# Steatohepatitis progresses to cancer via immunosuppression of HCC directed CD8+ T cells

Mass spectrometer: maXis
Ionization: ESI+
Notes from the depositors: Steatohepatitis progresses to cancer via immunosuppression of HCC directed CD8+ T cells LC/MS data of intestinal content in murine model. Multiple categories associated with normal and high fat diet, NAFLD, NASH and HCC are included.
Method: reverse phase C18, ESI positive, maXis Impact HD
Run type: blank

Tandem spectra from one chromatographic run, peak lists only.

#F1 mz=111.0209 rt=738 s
# high (>30%)
88.0052 / 97.0103 / 100.0132 / 106.0154
# mid (10-30%)
87.0087 / 98.0090
# low (<10%)
89.0021

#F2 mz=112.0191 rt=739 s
# high (>30%)
88.0063 / 97.0109 / 100.0119 / 106.0170 / 109.0206
# mid (10-30%)
79.0030 / 89.0023 / 90.0017 / 108.1467
# low (<10%)
92.9487 / 110.0171

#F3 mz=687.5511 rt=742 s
# high (>30%)
685.4305 / 687.5508
# mid (10-30%)
684.5498
# low (<10%)
87.0482 / 108.0852 / 115.0745 / 137.1052 / 159.1367 / 184.0728 / 195.8065 / 233.1761 / 291.2174 / 683.5380 / 685.5380

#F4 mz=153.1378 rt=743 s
# high (>30%)
153.1356
# mid (10-30%)
98.0833 / 133.9288 / 151.0734
# low (<10%)
135.0918

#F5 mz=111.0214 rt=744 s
# high (>30%)
97.0105 / 106.0196 / 109.0216
# mid (10-30%)
88.0040 / 89.1000 / 100.0160 / 111.0217

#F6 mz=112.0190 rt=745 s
# high (>30%)
88.0052 / 97.0118 / 98.0081 / 100.0136 / 101.0100 / 106.0158 / 109.0198
# mid (10-30%)
80.0005 / 84.9956 / 89.0025 / 102.0104 / 109.1475 / 110.0170
# low (<10%)
108.0980

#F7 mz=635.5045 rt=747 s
# high (>30%)
635.5021
# mid (10-30%)
328.2358 / 633.5416
# low (<10%)
177.1720 / 261.2237 / 309.2778 / 329.2354 / 330.2461 / 331.2607 / 419.3935 / 617.5607 / 632.5284 / 633.4057 / 633.4831

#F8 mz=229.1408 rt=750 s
# high (>30%)
229.1406
# low (<10%)
119.9753 / 131.0586 / 141.9788 / 149.0681 / 184.8829 / 186.9793 / 189.1140 / 211.1222 / 214.1014

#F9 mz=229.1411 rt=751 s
# high (>30%)
229.1400
# mid (10-30%)
145.9462
# low (<10%)
119.9764 / 127.9685 / 169.0889 / 172.9638 / 184.8781 / 186.9807 / 188.0868 / 200.9690

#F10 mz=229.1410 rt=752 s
# high (>30%)
229.1421
# mid (10-30%)
130.0831 / 137.1314 / 148.1003 / 168.9797
# low (<10%)
116.0656 / 118.9663 / 129.9738 / 144.0814 / 145.9506 / 163.9622 / 186.9767 / 211.1210

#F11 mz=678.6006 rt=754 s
# high (>30%)
675.4576 / 678.6086
# mid (10-30%)
617.5573 / 633.5445 / 675.5375 / 675.9432 / 676.4460 / 676.5481 / 676.9452
# low (<10%)
80.9469 / 95.0832 / 364.2567 / 596.5028 / 663.4674

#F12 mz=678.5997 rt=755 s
# high (>30%)
313.2751 / 675.4429 / 675.5516 / 678.6031
# mid (10-30%)
615.4969 / 619.5538 / 632.5378 / 675.9531 / 676.4393 / 676.5097 / 676.5674
# low (<10%)
121.0993 / 132.1040 / 613.5175

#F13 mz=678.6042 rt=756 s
# high (>30%)
313.2758 / 675.5519 / 678.6002
# mid (10-30%)
199.1737 / 617.5421 / 633.5454 / 663.4540 / 674.3323 / 675.4570 / 675.9434 / 676.3683 / 676.4703 / 676.5126 / 676.5604

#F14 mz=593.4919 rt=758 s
# high (>30%)
590.5219 / 593.4899
# mid (10-30%)
573.5264 / 591.5236
# low (<10%)
97.0993 / 109.1063 / 201.1469 / 405.3697 / 448.3814 / 527.4883 / 574.5391 / 575.5476 / 590.4564 / 591.4162

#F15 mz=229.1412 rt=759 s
# high (>30%)
229.1420
# low (<10%)
119.9761 / 123.1178 / 141.9844 / 145.9653 / 148.1066 / 163.9645 / 181.9717 / 184.8903 / 186.9789 / 188.9211 / 192.1893 / 193.1545 / 227.1486

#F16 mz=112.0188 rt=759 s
# high (>30%)
88.0064 / 98.0081 / 100.0153 / 106.0165 / 107.1243 / 109.0212
# mid (10-30%)
79.0010 / 93.0039

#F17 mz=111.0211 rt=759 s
# high (>30%)
97.0114
# mid (10-30%)
88.0061 / 93.0046 / 100.0126 / 106.0160 / 107.0139
# low (<10%)
89.0021 / 98.0081 / 102.8667 / 109.0210

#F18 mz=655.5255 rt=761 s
# high (>30%)
655.5276
# low (<10%)
131.0855 / 309.2809 / 571.5125 / 573.5332 / 589.4857 / 617.5439 / 618.5488 / 635.5547 / 642.7293 / 652.4426 / 653.3791 / 653.4517 / 653.5093

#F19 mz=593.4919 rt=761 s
# high (>30%)
590.5180 / 593.4902
# mid (10-30%)
573.5225
# low (<10%)
109.1021 / 155.1048 / 201.1464 / 451.4125 / 527.4834 / 545.4931 / 574.5259 / 590.4051 / 591.4161 / 591.4938 / 591.5275

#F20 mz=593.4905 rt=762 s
# high (>30%)
593.4902
# mid (10-30%)
573.5276 / 590.5158
# low (<10%)
84.0896 / 97.0905 / 155.1065 / 173.1180 / 201.1463 / 265.2466 / 309.2861 / 574.5304 / 591.4491 / 591.4928 / 591.5257

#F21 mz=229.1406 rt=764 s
# high (>30%)
229.1398
# mid (10-30%)
119.9747 / 138.0906 / 149.0872 / 181.1096 / 189.1129 / 190.9040 / 215.1379
# low (<10%)
145.9579 / 148.0905 / 184.8956

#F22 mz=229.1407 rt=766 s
# high (>30%)
229.1391
# mid (10-30%)
186.9773
# low (<10%)
129.9711 / 160.0860 / 190.0990

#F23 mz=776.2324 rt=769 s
# high (>30%)
223.0629 / 225.0425 / 285.0074 / 299.0607 / 355.0694 / 359.0280 / 371.1017 / 445.1187
# mid (10-30%)
184.0743 / 266.9976 / 281.0513 / 297.0833 / 356.0699 / 429.0916

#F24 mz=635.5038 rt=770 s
# high (>30%)
633.5441 / 635.4996
# mid (10-30%)
329.2458 / 571.5179 / 633.4826
# low (<10%)
311.2780 / 323.2500 / 325.2251 / 330.2541 / 362.1927 / 475.3356 / 575.5406 / 615.5216 / 632.5233

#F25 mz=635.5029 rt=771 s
# high (>30%)
633.5478 / 635.5027
# mid (10-30%)
328.2360
# low (<10%)
81.0706 / 308.2671 / 323.2550 / 451.4152 / 573.5150 / 575.5383 / 600.1395 / 632.5468 / 633.4247 / 633.4908 / 633.6551

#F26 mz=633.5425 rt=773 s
# high (>30%)
633.5418
# mid (10-30%)
323.2490 / 631.5339
# low (<10%)
85.0647 / 95.0833 / 205.2051 / 287.2697 / 307.2540 / 324.2552 / 328.2405 / 389.3424 / 615.5383 / 617.5557 / 630.5254

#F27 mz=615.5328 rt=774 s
# high (>30%)
615.5317
# mid (10-30%)
613.5202
# low (<10%)
282.2787 / 283.2660 / 284.2654 / 300.3005 / 311.2947 / 473.4036 / 474.4058 / 567.4810 / 571.4926 / 573.5367 / 612.5003 / 612.5893

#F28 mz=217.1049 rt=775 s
# high (>30%)
217.1047
# mid (10-30%)
171.9468 / 174.9576
# low (<10%)
153.9322 / 161.1083 / 192.9929 / 199.9697

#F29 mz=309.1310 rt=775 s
# high (>30%)
309.1299
# mid (10-30%)
203.1719 / 247.2473 / 270.2785
# low (<10%)
113.0924 / 288.1117 / 289.2080 / 307.1853 / 307.2559

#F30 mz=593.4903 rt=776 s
# high (>30%)
593.4941
# mid (10-30%)
573.5249 / 574.5280 / 590.5217
# low (<10%)
110.1051 / 183.9733 / 279.2239 / 311.2890 / 388.3812 / 433.2867 / 527.4793 / 551.5607 / 591.4003 / 591.4717

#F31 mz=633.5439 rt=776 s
# high (>30%)
633.5432
# mid (10-30%)
323.2581 / 631.5363
# low (<10%)
125.0954 / 175.1064 / 182.0270 / 189.0066 / 298.2130 / 312.2982 / 328.2320 / 333.2847 / 337.2748 / 587.5084 / 616.6049

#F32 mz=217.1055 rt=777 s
# high (>30%)
217.1041
# mid (10-30%)
133.9319 / 153.9360
# low (<10%)
121.0347 / 133.0746 / 136.0863 / 171.9935 / 172.0850 / 173.0931 / 174.9563 / 178.1074 / 202.9725 / 215.1532

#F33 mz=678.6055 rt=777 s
# high (>30%)
615.4917 / 617.5536 / 675.5368 / 675.9607 / 676.5670 / 678.6082
# mid (10-30%)
135.1206 / 290.2658 / 535.5149 / 618.5452 / 661.4540 / 675.4579 / 676.2748 / 676.4456

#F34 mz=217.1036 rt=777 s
# high (>30%)
217.1062
# mid (10-30%)
94.8932 / 194.9630
# low (<10%)
121.0384 / 135.9279 / 151.9353 / 160.0515 / 169.9529 / 193.9912

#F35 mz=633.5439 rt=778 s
# high (>30%)
633.5447
# mid (10-30%)
631.5266
# low (<10%)
255.0857 / 321.2456 / 323.2563 / 328.2345 / 337.2791 / 587.5016 / 613.5079 / 615.5450 / 617.5731 / 630.5009 / 631.4742 / 631.5739

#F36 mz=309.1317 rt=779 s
# high (>30%)
309.1292
# low (<10%)
121.1013 / 173.1367 / 186.8869 / 198.1266 / 199.1072 / 208.0464 / 219.9857 / 245.0700 / 265.2611 / 270.2856 / 276.2781 / 307.2058 / 307.2595

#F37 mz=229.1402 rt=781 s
# high (>30%)
229.1393
# mid (10-30%)
145.9513 / 163.9630 / 186.9775
# low (<10%)
120.9791 / 130.0664 / 133.0608 / 148.0907 / 168.0721 / 212.1168

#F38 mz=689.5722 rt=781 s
# high (>30%)
689.5733
# mid (10-30%)
686.4403 / 687.5630
# low (<10%)
164.1456 / 184.0741 / 223.1388 / 317.1925 / 351.3686 / 363.3177 / 453.4278 / 567.3604 / 685.5757 / 686.5200 / 686.5836

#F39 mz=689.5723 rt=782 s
# high (>30%)
689.5731
# low (<10%)
129.0932 / 133.0724 / 367.3941 / 421.8862 / 499.4343 / 500.4409 / 547.4386 / 561.3879 / 621.6932 / 684.5521 / 686.4463 / 686.5817 / 687.5568

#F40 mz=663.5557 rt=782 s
# high (>30%)
660.5671 / 663.5564
# mid (10-30%)
659.5565 / 661.5166 / 661.5629
# low (<10%)
97.0680 / 183.0406 / 195.0737 / 203.1098 / 223.1285 / 363.1553 / 403.4972 / 419.3859 / 660.5090

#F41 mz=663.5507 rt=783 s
# high (>30%)
660.5632 / 663.5536
# mid (10-30%)
659.5586 / 661.4495 / 661.5507
# low (<10%)
123.1169 / 135.1211 / 272.3407 / 420.3731 / 521.4108 / 525.4316 / 547.5451 / 660.4747 / 661.9487

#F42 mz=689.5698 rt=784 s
# high (>30%)
689.5689
# mid (10-30%)
687.5456
# low (<10%)
149.0987 / 201.1496 / 299.2515 / 330.3002 / 337.2826 / 383.3091 / 495.4216 / 686.4380 / 686.4974 / 686.5845 / 687.4352 / 687.5917

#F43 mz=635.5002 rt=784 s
# high (>30%)
632.5330 / 635.5017
# mid (10-30%)
328.2428 / 337.2764 / 633.5379
# low (<10%)
282.2899 / 291.2740 / 340.2900 / 393.3306 / 473.4093 / 575.5466 / 615.5377 / 616.6127 / 633.4944

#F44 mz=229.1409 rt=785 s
# high (>30%)
229.1427
# mid (10-30%)
130.0911 / 181.9733 / 189.1186
# low (<10%)
141.9868 / 163.9596 / 188.1131 / 211.1263

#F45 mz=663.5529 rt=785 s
# high (>30%)
660.5603 / 661.5203 / 663.5551
# mid (10-30%)
659.5514 / 661.4509 / 661.5719
# low (<10%)
235.0209 / 253.0900 / 299.2462 / 330.2525 / 443.3670 / 447.3859 / 464.4167 / 660.4487

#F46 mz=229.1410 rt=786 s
# high (>30%)
229.1420
# mid (10-30%)
148.0872 / 149.0752 / 201.9812
# low (<10%)
130.9570 / 149.9519 / 163.9675 / 204.1076 / 212.0844

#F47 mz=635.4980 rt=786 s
# high (>30%)
635.4974
# mid (10-30%)
337.2709 / 587.5129 / 633.4464 / 633.5483
# low (<10%)
119.0855 / 309.2734 / 321.2552 / 331.2515 / 334.1653 / 426.8040 / 573.5092 / 588.5178 / 615.5430

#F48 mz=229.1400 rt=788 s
# high (>30%)
229.1401
# low (<10%)
81.0672 / 95.0136 / 119.9860 / 142.9893 / 163.9648 / 164.9607 / 188.1169 / 210.1452

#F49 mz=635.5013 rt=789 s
# high (>30%)
635.4982
# mid (10-30%)
339.2953 / 632.5419 / 633.5456
# low (<10%)
106.0669 / 165.1637 / 231.2138 / 252.2325 / 328.2032 / 399.3625 / 433.8158 / 592.5509 / 617.5461 / 633.4395

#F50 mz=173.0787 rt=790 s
# high (>30%)
173.0779
# mid (10-30%)
130.0627
# low (<10%)
97.0414 / 107.0850 / 116.9709 / 127.0708 / 127.0857 / 133.9306

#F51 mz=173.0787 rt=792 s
# high (>30%)
173.0795
# mid (10-30%)
130.0607

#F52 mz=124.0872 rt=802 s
# high (>30%)
124.0875
# low (<10%)
78.0351

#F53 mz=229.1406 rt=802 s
# high (>30%)
229.1419
# mid (10-30%)
119.9777 / 204.9934
# low (<10%)
81.0718 / 129.9693 / 133.9925 / 145.9511 / 163.9623 / 184.8885 / 186.9816 / 189.1101 / 210.1421 / 211.1225 / 213.1098

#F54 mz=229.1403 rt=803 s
# high (>30%)
229.1391
# mid (10-30%)
119.9739
# low (<10%)
145.9618 / 149.0692 / 153.1387 / 163.9567 / 167.0658 / 181.9714 / 184.8843 / 190.1020 / 205.9943

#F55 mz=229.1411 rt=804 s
# high (>30%)
229.1396
# mid (10-30%)
129.9711 / 133.0672 / 147.9547 / 163.9629
# low (<10%)
119.9774 / 146.9527 / 149.0750 / 181.9742 / 186.9789 / 189.1194 / 190.1025

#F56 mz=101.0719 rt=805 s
# high (>30%)
101.0716
# low (<10%)
100.1114 / 101.1097

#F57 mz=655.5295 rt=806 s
# high (>30%)
655.5253
# low (<10%)
135.1210 / 282.2823 / 295.2686 / 307.2796 / 533.2169 / 551.5687 / 555.4351 / 573.5250 / 589.5086 / 638.7615 / 651.4401 / 652.5959 / 653.5146

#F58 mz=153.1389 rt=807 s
# high (>30%)
153.1396
# low (<10%)
98.0599

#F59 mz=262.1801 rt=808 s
# high (>30%)
262.1806
# mid (10-30%)
138.1018 / 164.0951 / 190.1188 / 222.9768
# low (<10%)
180.1352 / 194.0092 / 222.1576

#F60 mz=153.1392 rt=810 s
# high (>30%)
153.1381
# low (<10%)
136.0383
